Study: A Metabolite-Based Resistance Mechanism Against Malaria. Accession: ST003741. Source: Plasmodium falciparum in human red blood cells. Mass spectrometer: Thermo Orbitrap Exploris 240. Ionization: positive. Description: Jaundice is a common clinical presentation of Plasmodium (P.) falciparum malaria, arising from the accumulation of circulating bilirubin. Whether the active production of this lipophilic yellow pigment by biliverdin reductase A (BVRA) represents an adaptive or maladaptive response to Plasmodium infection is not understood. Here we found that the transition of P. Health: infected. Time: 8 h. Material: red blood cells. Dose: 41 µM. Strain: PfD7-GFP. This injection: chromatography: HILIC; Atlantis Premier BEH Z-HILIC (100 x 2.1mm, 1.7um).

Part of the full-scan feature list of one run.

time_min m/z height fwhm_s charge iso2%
16.18 844.385 2.9e5 33 - -
16.18 841.999 2.1e5 14 - -
16.18 891.351 1.6e5 6 - -
16.18 801.996 1.5e5 14 - -
16.18 723.527 1.3e5 13 - -
16.18 839.108 1.2e5 10 2 -
16.18 800.472 1.1e5 6 - -
16.18 801.577 1.0e5 24 - -
16.18 888.705 8.8e4 9 - -
16.18 889.349 8.2e4 7 - -
16.18 352.245 7.8e4 18 - -
16.20 799.053 3.3e5 23 - -
16.20 796.210 3.0e5 11 - -
16.20 796.685 2.2e5 13 - -
16.20 802.208 1.6e5 21 - -
16.20 795.472 1.6e5 10 - -
16.20 757.701 1.5e5 14 - -
16.20 887.350 1.4e5 12 - -
16.20 837.942 1.3e5 8 - -
16.20 795.578 1.2e5 10 - -
16.20 885.742 1.2e5 31 - -
16.20 805.528 1.1e5 15 - -
16.20 898.229 9.1e4 9 - -
16.20 845.275 8.6e4 6 - -
16.21 797.475 3.6e5 9 - -
16.21 723.383 2.2e5 11 - -
16.21 798.790 1.8e5 18 - -
16.21 797.948 1.7e5 11 - -
16.21 845.441 1.4e5 11 - -
16.21 759.801 1.2e5 13 - -
16.21 800.366 1.1e5 10 - -
16.21 794.998 9.2e4 9 - -
16.21 167.154 9.1e4 29 - -
16.21 846.495 7.2e4 7 - -
16.23 846.942 2.3e5 5 - -
16.23 794.789 2.0e5 8 - -
16.23 838.998 1.7e5 20 - -
16.23 850.224 1.7e5 17 - -
16.23 799.788 1.6e5 11 - -
16.23 801.208 1.3e5 9 - -
16.23 887.525 1.3e5 9 1 -
16.23 896.759 1.3e5 11 - -
16.23 800.683 1.2e5 5 - -
16.23 839.335 1.1e5 26 3 -
16.23 889.292 1.0e5 9 - -
16.23 895.408 8.0e4 10 - -
16.25 890.411 3.7e5 21 - -
16.25 723.240 3.0e5 17 - -
16.25 844.552 2.7e5 6 - -
16.25 798.999 2.4e5 11 - -
16.25 797.737 2.2e5 6 1 -
16.25 893.937 1.8e5 30 - -
16.25 846.773 1.7e5 10 - -
16.25 798.894 1.6e5 19 - -
16.25 805.582 1.2e5 10 - -
16.25 760.199 9.6e4 13 - -
16.25 888.939 9.5e4 16 - -
16.25 760.349 9.1e4 7 - -
16.25 250.177 7.3e4 30 - -
16.25 130.086 6.2e4 9 - -
16.26 839.887 1.4e5 10 - -
16.26 891.647 1.4e5 26 - -
16.26 794.631 1.4e5 26 - -
16.26 847.167 1.1e5 13 1 -
16.26 899.933 7.5e4 9 - -
16.28 797.527 2.7e5 16 - -
16.28 842.111 2.3e5 20 - -
16.28 798.946 1.8e5 27 - -
16.28 758.501 1.3e5 6 - -
16.28 839.223 1.0e5 6 2 -
16.28 756.349 1.0e5 8 - -
16.28 892.705 9.4e4 11 - -
16.28 885.464 9.1e4 12 - -
16.28 845.497 9.1e4 12 - -
16.28 758.251 8.0e4 8 - -
16.28 93.464 6.6e4 10 - -
16.28 794.418 6.4e4 7 - -
16.29 844.001 3.9e5 12 - -
16.29 721.478 2.1e5 24 - -
16.29 845.664 1.7e5 9 1 -
16.29 796.000 1.6e5 26 - -
16.29 805.687 1.5e5 8 - -
16.29 882.409 1.4e5 14 - -
16.29 758.350 1.4e5 14 - -
16.29 759.051 1.4e5 7 - -
16.29 803.418 1.2e5 18 - -
16.29 839.832 1.2e5 15 - -
16.29 795.366 1.2e5 6 - -
16.29 888.878 1.1e5 10 - -
16.29 368.219 5.8e4 5 - -
16.31 757.051 3.3e5 19 - -
16.31 890.118 1.2e5 6 - -
16.31 885.408 1.1e5 24 - -
16.32 838.943 2.8e5 7 - -
16.32 892.411 2.2e5 13 - -
16.32 186.981 1.9e5 252 - -
16.32 802.156 1.4e5 17 - -
16.32 891.705 1.3e5 20 - -
16.32 896.467 1.2e5 6 - -
16.32 375.321 1.1e5 46 - -
16.32 802.577 1.0e5 8 - -
16.32 803.314 9.5e4 16 - -
16.32 889.234 8.7e4 6 - -
16.32 688.411 7.6e4 5 - -
16.34 721.431 2.8e5 18 - -
16.34 756.401 1.9e5 8 - -
16.34 838.052 1.8e5 14 1 -
16.34 840.778 1.6e5 19 - -
16.34 844.664 1.6e5 30 - -
16.34 891.528 1.5e5 16 - -
16.34 714.892 1.4e5 20 - -
16.34 849.275 1.3e5 7 - -
16.34 794.104 1.3e5 11 - -
16.34 896.702 1.3e5 14 - -
16.34 802.472 9.9e4 26 - -
16.35 846.886 2.6e5 8 - -
16.35 723.383 2.1e5 6 - -
16.35 758.650 1.4e5 5 - -
16.35 758.000 1.3e5 4 - -
16.35 802.103 1.0e5 7 - -
16.35 805.896 8.6e4 8 - -
16.35 762.197 8.4e4 10 - -
16.37 721.192 2.6e5 18 - -
16.37 758.551 2.1e5 17 - -
16.37 894.231 2.0e5 14 - -
16.37 887.998 1.6e5 8 - -
16.37 837.331 1.5e5 10 - -
16.37 794.947 1.4e5 20 1 -
16.37 887.291 1.2e5 10 - -
16.37 756.650 1.1e5 18 - -
16.37 93.476 1.0e5 64 - -
16.37 837.887 9.2e4 15 3 -
16.38 184.985 4.3e5 282 - -
16.38 840.556 3.3e5 6 - -
16.38 794.050 2.2e5 4 - -
16.38 894.349 2.1e5 28 - -
16.38 760.400 1.7e5 12 - -
16.38 894.289 1.7e5 4 - -
16.38 779.244 1.6e5 7 - -
16.38 845.719 1.5e5 12 - -
16.38 887.231 1.4e5 6 - -
16.38 794.526 1.3e5 9 - -
16.38 794.314 1.1e5 15 - -
16.38 846.108 1.0e5 5 - -
16.38 88.562 7.6e4 27 - -
16.38 801.367 7.5e4 4 - -
16.40 840.610 2.3e5 8 - -
16.40 896.408 1.5e5 6 - -
16.40 893.879 1.5e5 18 - -
16.40 428.036 1.4e5 53 - -
16.40 796.473 1.4e5 8 - -
16.40 802.418 1.3e5 11 - -
16.40 210.110 1.2e5 42 - -
16.40 757.751 1.1e5 10 - -
16.40 839.164 1.1e5 13 2 -
16.40 848.108 1.0e5 6 - -
16.40 802.366 1.0e5 13 - -
16.40 847.220 8.6e4 8 - -
16.40 849.382 6.6e4 10 - -
16.41 894.172 2.2e5 6 - -
16.41 843.112 1.5e5 9 - -
16.41 837.997 1.5e5 19 - -
16.41 723.478 1.4e5 6 - -
16.41 839.278 1.3e5 6 - -
16.41 760.100 1.3e5 13 - -
16.41 846.998 1.1e5 17 - -
16.43 843.387 3.5e5 5 - -
16.43 893.996 2.2e5 23 - -
16.43 799.997 1.9e5 22 - -
16.43 801.471 1.9e5 6 - -
16.43 144.957 1.7e5 103 - -
16.43 894.467 1.6e5 14 - -
16.43 838.109 1.6e5 19 - -
16.43 800.261 1.6e5 15 - -
16.43 758.801 1.4e5 15 - -
16.43 888.234 1.4e5 16 - -
16.43 795.262 1.3e5 18 - -
16.43 802.260 1.3e5 11 - -
16.43 795.526 9.0e4 9 - -
16.43 97.076 5.7e4 5 - -
16.45 799.736 2.4e5 28 - -
16.45 844.552 2.3e5 17 - -
16.45 840.888 2.0e5 8 - -
16.45 894.053 1.9e5 18 - -
16.45 794.735 1.9e5 17 - -
16.45 885.578 1.6e5 14 - -
16.45 888.351 1.5e5 18 - -
16.45 714.474 1.3e5 11 - -
16.45 843.055 1.3e5 19 - -
16.45 893.761 1.1e5 15 - -
16.45 251.185 8.7e4 48 - -
16.46 794.841 2.0e5 11 - -
16.46 794.894 1.8e5 26 - -
16.46 799.894 1.6e5 8 - -
16.46 793.946 1.4e5 4 - -
16.46 850.225 1.3e5 9 - -
16.46 891.412 9.3e4 14 - -
16.46 837.056 9.1e4 7 - -
16.46 104.070 5.6e4 9 - -
16.48 759.251 5.2e5 12 - -
